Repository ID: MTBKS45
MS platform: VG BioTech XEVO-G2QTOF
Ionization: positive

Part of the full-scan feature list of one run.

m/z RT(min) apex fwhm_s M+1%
129.140 0.69 1.7e3 3 13
146.166 0.70 6.0e3 3 12
382.926 0.71 8.8e2 1 -
130.966 0.72 2.6e3 4 -
330.932 0.72 9.1e2 3 -
556.861 0.72 1.8e3 3 -
428.900 0.72 1.5e3 3 -
427.903 0.72 1.2e3 1 -
128.020 0.72 1.3e4 4 -
224.991 0.72 3.6e3 3 -
312.922 0.72 3.1e3 4 -
129.022 0.72 2.5e3 4 -
400.907 0.72 1.3e3 2 -
153.034 0.72 1.3e3 3 -
105.004 0.72 1.2e3 3 -
442.880 0.72 4.9e3 3 38
114.988 0.72 3.4e3 3 -
344.877 0.72 2.4e3 3 -
284.927 0.72 1.4e3 2 -
557.862 0.72 1.1e3 1 -
200.974 0.73 1.4e4 3 -
214.919 0.73 1.4e4 4 5
202.972 0.73 4.5e3 4 -
458.857 0.73 3.6e3 3 21
132.999 0.73 3.2e3 4 -
183.964 0.73 2.3e3 3 -
156.015 0.73 1.3e3 3 -
268.950 0.73 1.1e3 3 -
241.966 0.73 1.0e3 2 -
182.963 0.73 8.0e3 3 -
84.961 0.73 7.6e3 4 -
328.900 0.73 4.4e3 3 -
588.817 0.73 1.1e3 3 25
240.970 0.73 8.8e2 3 -
198.941 0.73 2.0e4 3 19
223.990 0.73 1.1e4 3 -
216.952 0.73 9.3e3 4 17
111.011 0.73 7.7e3 4 -
151.036 0.73 6.6e3 4 -
184.962 0.73 2.4e3 3 20
86.994 0.73 2.4e3 4 -
572.839 0.73 2.2e3 3 34
558.861 0.73 1.4e3 2 -
414.882 0.73 1.4e3 3 -
399.908 0.73 1.0e3 2 -
110.010 0.73 4.2e4 4 -
112.007 0.73 7.4e3 4 -
201.975 0.73 4.5e3 3 -
225.989 0.73 3.9e3 3 21
426.902 0.73 2.3e3 3 40
218.985 0.73 1.2e3 3 -
313.922 0.73 1.1e3 3 -
130.018 0.73 2.5e3 4 -
398.908 0.73 2.4e3 3 -
232.929 0.73 1.5e3 3 -
382.929 0.73 1.3e3 3 -
330.899 0.73 1.3e3 3 -
255.945 0.73 1.2e3 3 -
329.899 0.73 9.2e2 2 -
239.968 0.74 4.4e3 4 -
218.950 0.74 1.6e3 4 -
152.038 0.74 1.4e3 4 -
384.929 0.74 1.1e3 3 -
125.987 0.74 1.4e4 4 -
314.919 0.74 1.2e3 2 20
143.998 0.74 1.2e3 4 -
203.974 0.74 9.9e2 3 -
132.133 0.74 1.1e3 2 -
131.130 0.75 1.4e4 3 -
81.521 0.75 1.2e3 3 -
400.904 0.75 9.3e2 1 -
114.104 0.75 7.4e3 3 8
284.927 0.75 9.0e2 1 -
236.907 0.78 1.7e3 1 -
336.846 0.78 5.2e3 2 6
320.868 0.78 6.6e3 1 17
404.830 0.78 1.1e3 1 18
420.809 0.78 9.2e2 1 -
488.793 0.79 1.3e3 2 29
526.760 0.80 2.8e3 2 -
460.770 0.80 3.1e3 2 11
292.847 0.80 9.7e3 2 4
208.886 0.80 6.7e3 2 -
274.875 0.80 4.4e3 2 -
544.732 0.80 4.0e3 2 -
189.161 0.80 2.5e3 1 -
626.697 0.80 1.3e3 2 -
358.837 0.80 1.2e3 2 -
276.873 0.80 1.1e3 2 -
710.658 0.80 9.9e2 2 -
206.887 0.80 2.8e4 2 -
442.798 0.80 2.5e3 2 10
528.759 0.80 1.3e3 2 -
290.849 0.81 2.8e4 2 5
458.772 0.81 6.9e3 2 7
794.618 0.81 8.9e2 2 -
122.925 0.81 2.0e4 2 2
190.913 0.81 1.9e3 2 -
294.845 0.81 1.1e3 2 -
546.731 0.81 1.0e3 2 -
